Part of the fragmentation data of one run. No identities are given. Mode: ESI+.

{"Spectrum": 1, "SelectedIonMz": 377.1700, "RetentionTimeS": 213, "moz": [178.0499,179.0535,192.0673,234.1129,235.1163], "rel_int": [57.3,5.6,23.4,100.0,12.0]}

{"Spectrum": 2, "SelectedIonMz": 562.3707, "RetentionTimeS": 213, "moz": [178.0497,179.0522,192.0640,233.1647,234.1127,235.1150,268.0940,280.1161,281.1200,562.3623], "rel_int": [21.7,11.6,6.7,4.9,100.0,22.8,6.7,21.0,9.6,7.2]}

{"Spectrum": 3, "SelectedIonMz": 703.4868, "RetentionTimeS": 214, "moz": [114.1279,261.1906,268.0984,289.1896,336.0842,391.2056,402.2740,403.2795,529.3743,703.4869], "rel_int": [57.8,16.0,27.4,25.6,34.4,19.9,23.2,21.0,25.4,100.0]}

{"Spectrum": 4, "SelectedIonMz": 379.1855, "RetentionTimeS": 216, "moz": [166.0513,178.0508,204.0657,220.0584,220.0965,221.1023,234.1134,235.1146,377.1956], "rel_int": [15.9,29.5,3.5,5.9,100.0,15.6,41.4,6.7,6.5]}

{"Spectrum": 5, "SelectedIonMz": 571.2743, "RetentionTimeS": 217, "moz": [178.0458,192.0732,221.0835,229.0787,234.1140,235.1192,262.1100,295.1898,299.1785,310.1758], "rel_int": [11.4,11.7,6.1,4.4,100.0,16.5,19.1,5.8,4.8,8.1]}

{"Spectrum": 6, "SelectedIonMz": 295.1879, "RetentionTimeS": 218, "moz": [102.0907,133.1024,159.0782,161.1000,202.1024,217.1204,255.0271,269.0705,284.1752,295.1893], "rel_int": [14.9,10.5,10.8,10.1,11.8,19.8,9.9,9.9,9.4,100.0]}

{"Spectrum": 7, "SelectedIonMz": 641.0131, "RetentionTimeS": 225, "moz": [161.0975,177.0573,213.1216,213.1435,263.1638,277.1800,373.1993,602.0433,602.1365,603.0421], "rel_int": [16.2,15.1,17.7,35.1,16.4,17.2,15.6,100.0,24.4,18.3]}

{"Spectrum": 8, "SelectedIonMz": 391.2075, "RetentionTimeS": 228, "moz": [166.0504,178.0511,234.1128,235.1126,373.1967,389.2001,391.2087], "rel_int": [20.2,38.7,100.0,12.4,3.9,8.1,11.6]}

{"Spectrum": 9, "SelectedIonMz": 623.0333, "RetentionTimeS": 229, "moz": [331.9558,393.9770,413.9838,415.9776,455.9952,476.0025,477.9961,540.0164,541.0193,558.0282], "rel_int": [15.0,26.1,13.9,11.6,20.8,25.5,41.9,100.0,12.7,33.2]}

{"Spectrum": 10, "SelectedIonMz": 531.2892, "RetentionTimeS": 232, "moz": [259.1320,277.1465,278.1445,297.1375,315.1606], "rel_int": [10.3,100.0,23.2,3.0,3.6]}

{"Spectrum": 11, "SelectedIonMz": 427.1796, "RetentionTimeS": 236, "moz": [164.0481,178.0487,192.0756,193.0760,202.1008,234.1148,235.1136,236.1160,266.0816,267.0839], "rel_int": [4.8,40.8,12.7,4.3,4.3,100.0,15.9,4.2,49.0,11.9]}

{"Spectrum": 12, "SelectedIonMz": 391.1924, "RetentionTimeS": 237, "moz": [166.0493,178.0489,192.0672,193.0646,232.0950,234.1115,235.1091,278.1047,389.1976,389.2434], "rel_int": [6.2,49.5,18.4,3.7,11.6,100.0,7.8,3.5,3.3,4.8]}

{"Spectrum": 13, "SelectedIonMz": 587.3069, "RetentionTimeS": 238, "moz": [114.1311,116.0733,178.0528,213.1239,214.1275,234.1132,235.1179,262.1087,263.1180,305.1386], "rel_int": [8.6,5.7,6.3,100.0,9.1,71.7,11.4,30.5,3.5,4.2]}

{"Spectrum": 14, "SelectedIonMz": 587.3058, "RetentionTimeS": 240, "moz": [114.1291,116.0728,178.0490,213.1232,214.1231,234.1113,235.1142,262.1055,263.1163,548.3369], "rel_int": [9.6,9.8,4.4,100.0,13.9,77.1,13.1,30.0,7.1,4.1]}

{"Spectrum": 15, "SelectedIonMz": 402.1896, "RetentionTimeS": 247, "moz": [145.0649,147.0820,199.0760,238.1355,253.1594,254.1637,281.1549,299.1623,300.1668,327.1558], "rel_int": [34.0,10.1,8.8,4.3,25.0,7.3,8.4,100.0,14.9,18.8]}

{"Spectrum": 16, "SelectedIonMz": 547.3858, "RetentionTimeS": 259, "moz": [114.1294,115.1349,184.0712,261.1921,289.1893,402.2730,545.3060,547.3807], "rel_int": [100.0,6.3,4.6,8.0,15.1,12.0,3.3,3.6]}

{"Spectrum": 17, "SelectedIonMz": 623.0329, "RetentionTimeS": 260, "moz": [393.9707,413.9762,415.9722,455.9861,475.9934,477.9887,540.0056,541.0083,558.0160,623.0322], "rel_int": [21.0,15.0,13.5,17.9,20.7,34.9,90.9,10.8,32.9,100.0]}

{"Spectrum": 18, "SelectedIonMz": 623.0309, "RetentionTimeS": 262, "moz": [393.9691,413.9750,415.9715,455.9874,475.9924,477.9897,540.0057,541.0074,558.0165,623.0311], "rel_int": [19.5,12.9,13.2,19.3,19.0,33.6,95.5,10.5,31.6,100.0]}

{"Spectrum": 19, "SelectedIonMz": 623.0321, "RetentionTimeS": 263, "moz": [393.9693,413.9756,415.9729,455.9868,475.9926,477.9897,540.0057,541.0084,558.0171,623.0322], "rel_int": [22.4,14.5,14.1,19.7,23.7,36.2,100.0,12.4,35.3,92.5]}

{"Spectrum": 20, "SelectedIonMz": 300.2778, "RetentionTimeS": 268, "moz": [101.0612,133.0669,140.1458,141.1422,145.0998,163.1195,209.1547,229.1312,235.1726,300.2803], "rel_int": [15.7,16.8,100.0,18.6,20.3,14.5,25.8,14.4,15.0,19.8]}

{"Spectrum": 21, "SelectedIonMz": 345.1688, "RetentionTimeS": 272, "moz": [145.0656,157.0999,177.0564,217.0868,218.0889,229.0855,243.1029,253.1568,299.1680,345.1703], "rel_int": [7.1,7.7,14.1,100.0,17.1,20.9,22.8,14.4,8.6,8.5]}

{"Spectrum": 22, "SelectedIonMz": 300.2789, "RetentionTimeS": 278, "moz": [111.1221,140.1430,141.1447,171.1222,209.1554,210.1540,218.0141,235.1640,294.1727,298.3495], "rel_int": [10.3,100.0,9.9,7.9,11.3,8.3,10.4,11.0,8.2,13.6]}

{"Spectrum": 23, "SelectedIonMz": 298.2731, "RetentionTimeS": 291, "moz": [133.1004,140.1463,151.1496,156.1791,209.1534,235.1644,236.1694,261.1849,275.1967,298.2718], "rel_int": [6.7,15.6,7.5,17.5,14.2,37.4,8.1,10.6,9.9,100.0]}

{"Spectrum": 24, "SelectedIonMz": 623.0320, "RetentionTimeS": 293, "moz": [393.9694,413.9770,415.9718,455.9875,475.9930,477.9891,540.0058,541.0088,558.0165,623.0325], "rel_int": [24.0,13.6,13.5,16.7,23.1,39.1,100.0,10.6,29.9,99.9]}

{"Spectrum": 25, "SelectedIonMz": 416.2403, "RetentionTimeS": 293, "moz": [109.1003,159.1225,171.1172,173.0948,201.1314,229.1237,237.1611,341.2129,397.2504,416.2416], "rel_int": [4.8,5.3,6.0,5.9,7.3,4.7,5.2,6.7,5.2,100.0]}

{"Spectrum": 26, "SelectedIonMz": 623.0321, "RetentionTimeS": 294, "moz": [331.9525,393.9697,413.9750,415.9729,455.9862,475.9920,477.9885,540.0065,558.0159,623.0322], "rel_int": [13.2,23.1,15.3,16.3,21.8,24.6,40.9,98.0,30.5,100.0]}

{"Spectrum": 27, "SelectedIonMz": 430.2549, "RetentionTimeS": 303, "moz": [100.1176,121.1050,133.1037,135.0320,135.0793,157.1130,173.1396,178.1061,190.9562,430.2551], "rel_int": [7.1,7.2,10.5,6.6,8.1,5.9,7.2,6.3,6.5,100.0]}

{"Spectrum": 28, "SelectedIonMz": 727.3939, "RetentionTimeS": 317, "moz": [211.0658,217.0741,229.0748,233.0713,247.0857,255.0901,259.0843,271.0868,273.1002,283.0843], "rel_int": [16.7,18.7,43.5,17.6,100.0,15.4,31.2,17.4,36.2,19.7]}

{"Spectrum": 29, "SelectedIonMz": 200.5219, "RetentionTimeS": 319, "moz": [107.0519,131.0502,133.0647,144.0572,145.0641,145.1005,158.0755,173.0960,174.0994,175.1151], "rel_int": [14.0,14.9,16.8,17.5,61.8,16.7,22.2,100.0,15.9,11.3]}

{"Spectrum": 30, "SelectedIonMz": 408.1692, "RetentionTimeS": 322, "moz": [121.0291,149.0607,150.0647,167.0725,195.1008,217.0839,259.0486,287.0807,297.0987,315.1111], "rel_int": [23.6,100.0,8.4,10.8,7.4,16.0,40.4,18.1,10.3,47.4]}

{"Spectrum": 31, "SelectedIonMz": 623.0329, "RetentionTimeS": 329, "moz": [331.9536,393.9705,413.9775,415.9704,455.9877,475.9925,477.9885,540.0067,558.0188,623.0337], "rel_int": [11.8,22.0,15.4,12.9,18.8,17.6,38.9,100.0,32.2,88.1]}

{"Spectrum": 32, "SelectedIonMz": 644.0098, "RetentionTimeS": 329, "moz": [173.0933,282.2757,300.2916,304.9991,318.2982,319.2997,331.1877,335.2192,336.2281,602.0280], "rel_int": [3.6,14.9,19.4,3.6,100.0,12.4,4.4,55.4,7.3,3.8]}

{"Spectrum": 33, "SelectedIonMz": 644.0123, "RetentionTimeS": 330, "moz": [163.1088,282.2791,300.2894,301.2875,318.2996,319.3037,331.1899,333.2039,335.2191,644.0189], "rel_int": [5.1,24.6,30.1,7.1,100.0,11.6,9.9,8.1,32.1,10.1]}

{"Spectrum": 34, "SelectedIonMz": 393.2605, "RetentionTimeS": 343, "moz": [207.1123,224.1383,225.1478,290.1914,291.1677,308.1954,309.1966,374.2426,375.2361,393.2617], "rel_int": [51.4,52.6,15.1,9.0,11.1,100.0,17.6,12.3,12.2,36.7]}

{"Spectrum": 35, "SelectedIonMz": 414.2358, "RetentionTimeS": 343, "moz": [119.0868,149.0981,163.1526,192.0776,224.1590,228.1218,329.1690,396.2266,397.2264,414.2358], "rel_int": [2.6,4.9,2.4,2.4,3.8,3.5,5.6,37.7,10.7,100.0]}

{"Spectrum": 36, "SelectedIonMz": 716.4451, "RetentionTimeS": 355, "moz": [201.1607,257.1128,284.1603,324.2267,369.2129,370.1965,371.1998,409.2795,455.2494,456.2538], "rel_int": [26.5,100.0,22.4,33.7,57.7,85.8,17.8,51.7,61.5,16.6]}

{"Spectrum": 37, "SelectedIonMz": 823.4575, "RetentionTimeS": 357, "moz": [195.0980,256.1287,257.1149,369.2116,370.1995,371.2003,433.2316,454.2622,455.2519,476.2758], "rel_int": [22.7,92.2,78.6,100.0,71.8,17.4,24.3,38.0,32.0,15.6]}

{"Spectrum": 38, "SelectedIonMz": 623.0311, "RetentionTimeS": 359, "moz": [393.9699,413.9753,415.9714,455.9853,475.9918,477.9884,540.0046,541.0096,558.0169,623.0313], "rel_int": [21.0,14.2,13.6,20.4,17.8,39.8,100.0,12.5,29.8,96.9]}

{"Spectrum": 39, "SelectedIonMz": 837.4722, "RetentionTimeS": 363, "moz": [270.1444,271.1289,284.1628,356.2169,369.2120,370.2013,383.2310,384.2125,385.2137,469.2643], "rel_int": [12.8,100.0,13.6,13.4,16.0,8.7,10.2,63.3,11.9,35.3]}

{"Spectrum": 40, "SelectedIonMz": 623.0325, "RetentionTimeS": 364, "moz": [183.1491,211.1438,324.2280,393.9685,409.2810,475.9931,477.9896,540.0055,558.0154,623.0313], "rel_int": [22.4,49.2,66.3,19.3,21.5,20.5,34.5,100.0,30.9,91.8]}

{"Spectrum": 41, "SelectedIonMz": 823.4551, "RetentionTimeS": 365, "moz": [257.1134,258.1154,266.1512,284.1595,342.2016,369.2144,370.1966,371.2004,455.2487,456.2520], "rel_int": [100.0,12.9,4.5,14.1,20.1,11.5,96.1,19.6,51.8,9.7]}

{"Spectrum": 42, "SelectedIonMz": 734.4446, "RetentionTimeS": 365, "moz": [215.1755,257.1126,270.1438,369.2132,370.1973,371.2005,455.2488,456.2532,645.4316,646.4338], "rel_int": [53.8,78.5,18.6,20.5,100.0,22.1,80.1,20.5,43.1,21.4]}

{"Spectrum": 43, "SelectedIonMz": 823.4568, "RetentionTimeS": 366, "moz": [206.1291,257.1146,258.1163,284.1628,342.1993,369.2166,370.1964,371.2019,455.2480,456.2510], "rel_int": [20.1,91.7,13.2,17.3,20.8,11.7,100.0,18.6,54.6,11.1]}

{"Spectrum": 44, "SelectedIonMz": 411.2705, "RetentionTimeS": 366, "moz": [156.0406,169.0474,183.0606,197.0779,240.1314,269.1334,281.1362,282.1374,312.2853,393.2674], "rel_int": [19.5,21.2,5.4,5.4,4.1,8.7,100.0,13.3,4.6,4.8]}

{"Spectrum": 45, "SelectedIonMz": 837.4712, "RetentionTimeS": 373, "moz": [142.0869,271.1289,272.1316,284.1618,356.2172,369.2147,384.2121,385.2166,469.2647,470.2710], "rel_int": [11.1,100.0,16.1,17.4,16.8,13.2,83.1,17.7,48.2,11.7]}

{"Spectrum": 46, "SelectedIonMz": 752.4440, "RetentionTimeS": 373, "moz": [215.1745,293.1122,437.1923,469.2646,617.3851,749.4390,749.9372,750.4414,750.9427,752.4459], "rel_int": [7.1,5.3,5.7,5.3,6.7,25.4,25.8,14.9,7.2,100.0]}

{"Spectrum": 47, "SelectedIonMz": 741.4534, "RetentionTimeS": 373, "moz": [215.1751,271.1288,272.1321,356.2191,384.2125,385.2139,469.2650,470.2680,645.4308,646.4337], "rel_int": [59.9,100.0,13.1,19.5,95.8,17.1,99.3,24.9,62.1,23.8]}

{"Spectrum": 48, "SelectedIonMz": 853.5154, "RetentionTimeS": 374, "moz": [296.1981,355.1971,381.2492,440.2487,509.3061,612.4070,613.4112,653.3613,724.3978,809.4516], "rel_int": [29.1,42.6,34.9,74.9,20.8,100.0,28.8,48.4,23.5,23.7]}

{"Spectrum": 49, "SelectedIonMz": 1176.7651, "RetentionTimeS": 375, "moz": [384.2113,409.2806,468.2788,483.2808,484.2827,553.3340,554.3345,568.3332,569.3373,976.6096], "rel_int": [19.3,20.6,7.5,47.0,13.4,17.7,7.2,100.0,33.0,8.7]}

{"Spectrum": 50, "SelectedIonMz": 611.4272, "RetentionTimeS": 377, "moz": [183.1492,197.1283,201.1615,211.1441,212.1470,317.2078,318.2113,324.2276,325.2311,409.2762], "rel_int": [48.0,11.5,20.9,91.8,16.5,83.2,14.3,100.0,22.4,33.7]}

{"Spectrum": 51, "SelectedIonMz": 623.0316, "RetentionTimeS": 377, "moz": [211.1444,324.2267,393.9707,413.9760,455.9892,475.9921,477.9892,540.0057,558.0165,623.0323], "rel_int": [15.9,18.9,20.1,14.5,18.8,19.0,40.0,100.0,32.5,98.9]}

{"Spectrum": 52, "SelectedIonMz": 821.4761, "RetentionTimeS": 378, "moz": [142.0860,268.1655,271.1283,272.1320,353.2181,356.2161,384.2117,385.2145,469.2659,470.2675], "rel_int": [10.7,20.7,100.0,12.1,14.6,11.4,72.2,16.5,42.2,9.6]}

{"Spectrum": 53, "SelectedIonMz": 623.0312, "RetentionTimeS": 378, "moz": [211.1442,324.2256,393.9700,413.9769,455.9882,475.9924,477.9879,540.0051,558.0165,623.0312], "rel_int": [16.0,18.7,23.1,16.2,19.1,22.8,40.5,100.0,35.3,90.4]}

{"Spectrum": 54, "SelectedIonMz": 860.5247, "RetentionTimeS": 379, "moz": [184.0731,256.1295,355.1967,381.2489,440.2502,441.2522,612.4077,613.4104,667.3780,668.3792], "rel_int": [38.3,25.2,55.8,33.6,100.0,25.5,83.9,33.6,58.9,24.7]}

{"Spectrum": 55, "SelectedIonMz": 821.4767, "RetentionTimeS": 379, "moz": [257.1144,268.1661,271.1284,272.1324,353.2155,356.2149,384.2113,385.2129,469.2645,470.2639], "rel_int": [9.0,19.4,100.0,13.6,11.0,10.0,59.2,17.5,32.4,8.8]}

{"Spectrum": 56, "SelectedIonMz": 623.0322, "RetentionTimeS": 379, "moz": [183.1496,211.1437,324.2272,393.9710,409.2797,475.9922,477.9888,540.0058,558.0166,623.0324], "rel_int": [23.2,48.4,61.9,17.2,24.2,21.6,36.1,100.0,30.1,98.4]}

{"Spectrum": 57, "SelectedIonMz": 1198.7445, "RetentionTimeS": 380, "moz": [184.0723,257.1253,317.2049,370.1996,482.2413,482.2921,567.3423,568.3552,698.3763,1198.7462], "rel_int": [2.5,4.0,2.4,2.0,1.9,3.1,2.6,2.0,1.8,100.0]}

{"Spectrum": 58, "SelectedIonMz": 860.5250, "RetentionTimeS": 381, "moz": [296.1966,355.1978,381.2497,440.2495,509.3081,626.4238,627.4272,653.3622,724.3998,809.4514], "rel_int": [22.4,43.3,37.1,75.5,19.2,100.0,35.7,55.7,23.0,30.1]}

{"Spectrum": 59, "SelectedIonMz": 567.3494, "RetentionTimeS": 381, "moz": [101.0724,114.0930,142.0875,214.1564,242.1523,270.1439,271.1443,383.2270,384.2353,482.2973], "rel_int": [18.3,5.6,29.2,9.2,17.2,100.0,5.7,26.2,5.7,7.5]}

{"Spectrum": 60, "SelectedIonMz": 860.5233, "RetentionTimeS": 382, "moz": [256.1284,296.1960,355.1963,381.2485,440.2486,454.2655,612.4072,626.4232,627.4254,653.3617], "rel_int": [37.9,37.5,85.9,52.1,77.0,62.6,67.3,100.0,31.0,62.8]}

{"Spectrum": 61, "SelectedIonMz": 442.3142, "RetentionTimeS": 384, "moz": [142.0518,142.0837,156.0679,158.0822,184.0608,186.0757,188.0909,202.0699,396.3087,414.3223], "rel_int": [7.7,9.3,7.7,43.5,12.2,100.0,9.0,8.9,7.6,8.2]}

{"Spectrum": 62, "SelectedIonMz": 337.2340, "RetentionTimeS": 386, "moz": [128.1447,154.1621,177.1230,207.1016,261.2223,278.2449,279.2446,292.2610,296.2551,297.2587], "rel_int": [18.0,13.4,47.4,16.7,11.1,44.8,12.7,12.2,100.0,20.3]}

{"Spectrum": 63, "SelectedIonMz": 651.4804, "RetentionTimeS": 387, "moz": [166.0975,177.1253,178.1276,195.0979,195.1356,207.0986,208.1039,319.2239,337.2341,338.2379], "rel_int": [11.4,72.5,8.8,6.8,15.3,34.5,3.9,10.9,100.0,21.0]}

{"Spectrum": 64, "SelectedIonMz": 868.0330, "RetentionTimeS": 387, "moz": [296.1982,355.1970,381.2481,440.2513,441.2521,442.2640,454.2654,626.4232,627.4254,667.3771], "rel_int": [32.9,91.6,57.5,94.1,34.9,33.5,48.3,100.0,39.5,86.9]}

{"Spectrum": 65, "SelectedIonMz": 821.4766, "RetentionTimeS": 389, "moz": [257.1145,268.1654,271.1303,272.1330,353.2187,356.2166,384.2153,385.2138,469.2676,470.2673], "rel_int": [13.6,14.6,100.0,14.3,12.4,11.8,67.9,13.5,36.1,11.3]}

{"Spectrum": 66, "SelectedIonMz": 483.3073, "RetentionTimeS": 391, "moz": [205.0851,313.1768,341.1725,342.1754,409.2682,423.2460,423.2796,451.2810,452.2844,483.3072], "rel_int": [23.1,53.2,65.9,14.3,15.9,29.3,29.2,100.0,30.2,26.5]}

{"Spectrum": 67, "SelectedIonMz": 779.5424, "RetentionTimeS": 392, "moz": [184.0724,205.0867,319.2235,341.1701,423.2537,451.2827,465.2972,481.2899,483.3076,484.3094], "rel_int": [18.5,10.3,45.4,12.8,10.8,12.1,12.2,11.4,100.0,29.8]}

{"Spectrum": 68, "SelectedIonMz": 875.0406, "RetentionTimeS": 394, "moz": [184.0760,256.1303,355.1995,381.2521,454.2673,455.2693,626.4241,627.4271,681.3989,682.3989], "rel_int": [19.0,24.8,70.5,27.7,100.0,38.8,74.6,31.4,50.1,17.8]}

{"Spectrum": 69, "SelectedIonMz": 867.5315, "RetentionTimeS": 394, "moz": [184.0734,296.1956,355.1983,369.2127,381.2492,454.2634,455.2684,509.3048,626.4216,667.3810], "rel_int": [48.7,26.5,27.1,47.1,50.2,100.0,27.0,31.2,76.0,59.8]}

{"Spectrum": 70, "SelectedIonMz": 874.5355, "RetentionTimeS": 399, "moz": [184.0722,355.2026,369.2139,381.2531,454.2639,455.2710,612.3964,626.4247,627.4136,681.3915], "rel_int": [47.3,36.6,36.5,28.4,100.0,31.1,23.9,67.5,30.4,44.8]}

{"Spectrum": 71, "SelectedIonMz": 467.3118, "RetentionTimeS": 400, "moz": [105.0708,107.0928,109.0997,133.0927,159.1143,215.1787,337.2028,449.2976,465.3043,467.3145], "rel_int": [4.3,4.4,4.0,5.4,4.2,4.0,4.0,4.8,5.7,100.0]}

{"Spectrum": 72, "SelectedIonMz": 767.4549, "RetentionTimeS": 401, "moz": [263.1251,333.2022,335.1460,349.1629,445.2581,447.2348,461.2515,573.3410,607.3475,767.4545], "rel_int": [29.7,51.7,36.5,27.1,37.4,100.0,86.1,71.7,68.7,73.5]}

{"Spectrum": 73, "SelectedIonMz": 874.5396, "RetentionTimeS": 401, "moz": [184.0734,270.1439,296.1943,369.2157,381.2497,454.2624,455.2685,626.4232,681.3911,837.4824], "rel_int": [33.3,24.6,22.9,49.1,32.3,100.0,26.5,80.8,47.4,25.5]}

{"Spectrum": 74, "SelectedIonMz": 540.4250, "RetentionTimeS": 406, "moz": [102.0918,123.1182,283.2621,284.2660,340.3192,341.3236,366.3388,537.6145,540.4226], "rel_int": [8.5,12.8,45.0,10.6,100.0,24.7,5.3,5.7,11.9]}

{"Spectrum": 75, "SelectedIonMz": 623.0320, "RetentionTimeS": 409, "moz": [393.9714,413.9767,415.9735,455.9882,475.9935,477.9901,540.0060,541.0099,558.0162,623.0335], "rel_int": [22.2,12.3,13.5,21.0,26.8,40.0,98.8,11.5,34.4,100.0]}

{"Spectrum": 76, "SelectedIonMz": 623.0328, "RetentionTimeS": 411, "moz": [331.9544,393.9704,413.9765,415.9730,455.9858,475.9926,477.9892,540.0054,558.0163,623.0320], "rel_int": [11.1,18.4,12.8,13.0,20.0,20.7,29.8,93.7,30.1,100.0]}

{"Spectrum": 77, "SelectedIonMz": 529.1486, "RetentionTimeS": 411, "moz": [413.1017,414.1046,439.1161,441.0972,457.1277,458.1320,467.1122,485.1231,486.1262,529.1499], "rel_int": [37.1,11.5,12.3,21.3,82.0,21.9,11.2,100.0,26.5,87.4]}

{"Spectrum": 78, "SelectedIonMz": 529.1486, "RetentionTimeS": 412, "moz": [413.1006,414.1036,439.1158,441.0954,457.1277,458.1313,467.1101,485.1224,486.1265,529.1484], "rel_int": [38.6,12.2,13.1,20.8,92.0,31.2,13.2,100.0,33.1,80.4]}

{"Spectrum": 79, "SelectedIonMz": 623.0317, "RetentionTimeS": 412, "moz": [393.9695,413.9757,415.9716,455.9892,475.9941,477.9888,540.0057,541.0093,558.0170,623.0325], "rel_int": [22.1,10.6,14.6,18.4,22.1,37.8,100.0,12.0,30.0,94.8]}

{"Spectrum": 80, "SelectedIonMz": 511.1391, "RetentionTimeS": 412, "moz": [423.0861,424.0910,425.0974,467.1125,468.1171,469.1207,508.5822,509.5843,511.1380], "rel_int": [100.0,24.5,5.3,89.3,22.5,5.2,27.1,10.8,18.7]}

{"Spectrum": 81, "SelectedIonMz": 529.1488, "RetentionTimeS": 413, "moz": [413.1021,414.1056,439.1182,441.0963,457.1278,458.1309,467.1119,485.1239,486.1258,529.1495], "rel_int": [44.9,11.3,11.9,16.9,100.0,26.8,13.8,87.5,26.9,51.9]}

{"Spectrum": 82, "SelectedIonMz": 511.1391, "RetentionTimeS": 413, "moz": [423.0858,424.0892,425.0934,467.1116,468.1157,469.1153,508.5814,509.5811,511.1365], "rel_int": [100.0,33.1,8.9,93.9,25.2,6.6,20.5,10.5,17.5]}

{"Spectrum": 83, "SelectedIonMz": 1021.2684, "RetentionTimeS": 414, "moz": [467.1127,468.1159,509.1218,511.1381,512.1417,513.1482], "rel_int": [22.2,8.7,3.8,100.0,36.7,4.6]}

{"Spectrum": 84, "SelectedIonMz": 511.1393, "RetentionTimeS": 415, "moz": [135.1188,423.0855,424.0923,425.0893,467.1128,468.1185,469.1210,508.5834,509.5798,511.1453], "rel_int": [5.7,100.0,19.5,5.1,92.6,25.9,8.4,50.6,32.0,11.4]}

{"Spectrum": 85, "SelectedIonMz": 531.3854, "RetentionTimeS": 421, "moz": [363.1754,413.0986,433.3051,441.0927,457.1313,458.1312,485.1202,486.1236,529.1469,531.3865], "rel_int": [5.8,5.1,6.2,4.7,14.3,6.9,17.3,7.4,7.7,100.0]}

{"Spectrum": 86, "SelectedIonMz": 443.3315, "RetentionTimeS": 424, "moz": [133.1035,135.1193,137.0890,147.0787,163.1461,223.1097,264.2656,265.2524,269.1623,443.3347], "rel_int": [12.4,6.5,7.4,7.5,8.5,6.2,8.1,7.2,6.6,100.0]}

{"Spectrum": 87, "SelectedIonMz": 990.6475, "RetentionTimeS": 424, "moz": [173.1186,516.3379,519.2570,520.2698,531.2841,744.5016,745.5070,930.6332,931.6118,990.6508], "rel_int": [1.3,1.4,3.3,1.5,2.6,6.6,4.2,2.3,1.9,100.0]}

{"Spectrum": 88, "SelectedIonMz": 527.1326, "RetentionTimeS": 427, "moz": [411.0872,423.0789,439.0813,440.0848,441.0930,457.1294,483.1089,484.1064,485.1204,527.1349], "rel_int": [19.2,8.3,30.9,13.3,8.0,9.3,100.0,24.9,18.9,40.8]}

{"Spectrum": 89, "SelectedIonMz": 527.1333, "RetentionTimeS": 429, "moz": [411.0872,412.0915,413.0988,439.0812,440.0870,457.1272,483.1088,484.1104,485.1203,527.1349], "rel_int": [16.1,7.5,8.3,28.7,10.7,18.9,100.0,19.9,15.9,16.8]}

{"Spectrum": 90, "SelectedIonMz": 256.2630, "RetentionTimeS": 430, "moz": [100.0805,102.0934,116.1019,128.1107,129.0658,170.1218,172.1248,172.1730,184.9530,256.2637], "rel_int": [2.5,16.8,3.8,2.6,2.7,2.8,3.3,3.5,2.7,100.0]}

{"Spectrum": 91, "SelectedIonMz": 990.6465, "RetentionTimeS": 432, "moz": [163.1148,259.1716,263.1287,333.2276,439.3725,531.2913,744.4940,744.5316,745.4850,990.6473], "rel_int": [3.1,2.8,3.2,2.8,3.6,6.7,3.5,4.3,2.8,100.0]}

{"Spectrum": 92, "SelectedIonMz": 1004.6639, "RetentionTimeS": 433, "moz": [467.3141,524.3357,525.3431,758.5175,759.5128,760.5153,944.6466,945.6370,1004.6620], "rel_int": [0.6,0.8,0.9,6.1,2.2,0.7,1.9,0.7,100.0]}

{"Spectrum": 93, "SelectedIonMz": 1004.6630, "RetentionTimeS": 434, "moz": [155.1116,207.0984,434.1977,538.3486,758.5123,759.5086,944.6326,945.6455,1002.6447,1004.6628], "rel_int": [0.9,1.0,1.0,1.0,6.4,4.0,1.4,1.6,3.6,100.0]}

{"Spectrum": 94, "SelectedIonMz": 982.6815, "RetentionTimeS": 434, "moz": [213.1987,255.1696,270.2128,340.2548,368.2524,369.2555,467.3206,468.3246,524.3403,637.4316], "rel_int": [11.8,19.0,14.1,38.4,98.7,35.4,100.0,33.6,74.4,15.2]}

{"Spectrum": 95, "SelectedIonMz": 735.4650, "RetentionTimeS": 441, "moz": [207.1003,333.2013,391.2437,407.2386,423.2336,487.2675,501.2809,557.3445,575.3550,647.3741], "rel_int": [36.8,45.5,46.6,55.4,65.5,86.3,42.1,45.9,73.7,100.0]}

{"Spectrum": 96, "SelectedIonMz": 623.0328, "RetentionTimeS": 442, "moz": [331.9549,393.9692,413.9778,415.9721,455.9868,475.9940,477.9884,540.0058,558.0166,623.0322], "rel_int": [11.2,20.2,13.3,11.4,17.7,20.8,38.8,93.4,34.1,100.0]}

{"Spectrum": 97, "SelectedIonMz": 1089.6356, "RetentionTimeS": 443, "moz": [589.3428,641.3682,666.6412,667.3856,713.4167,771.4623,897.5315,931.5382,1043.5922,1089.6371], "rel_int": [21.7,21.6,41.7,22.4,23.4,22.3,25.7,39.2,27.8,100.0]}

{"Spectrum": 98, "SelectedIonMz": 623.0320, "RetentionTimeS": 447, "moz": [331.9539,393.9701,413.9763,415.9713,455.9870,475.9943,477.9892,540.0059,558.0151,623.0322], "rel_int": [13.7,20.1,13.5,13.7,18.2,21.7,41.1,100.0,31.3,97.5]}

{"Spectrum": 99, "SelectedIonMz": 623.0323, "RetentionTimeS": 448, "moz": [393.9698,413.9762,415.9715,455.9870,475.9950,477.9884,540.0054,541.0062,558.0164,623.0312], "rel_int": [23.6,16.7,16.7,20.4,24.2,39.2,100.0,12.7,34.9,91.7]}

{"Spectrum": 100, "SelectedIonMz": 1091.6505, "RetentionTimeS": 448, "moz": [603.3552,627.3507,641.3632,667.6432,753.4479,773.4522,933.5525,934.5556,1089.6438,1091.6466], "rel_int": [16.4,19.0,16.4,15.5,18.2,25.0,49.2,21.3,31.2,100.0]}

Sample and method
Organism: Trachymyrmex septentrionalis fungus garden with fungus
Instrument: maXis
Material: fungus garden
Extract: dichloromethane-methanol 2:1
Method: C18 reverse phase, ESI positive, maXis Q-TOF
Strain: JKS1884
Title: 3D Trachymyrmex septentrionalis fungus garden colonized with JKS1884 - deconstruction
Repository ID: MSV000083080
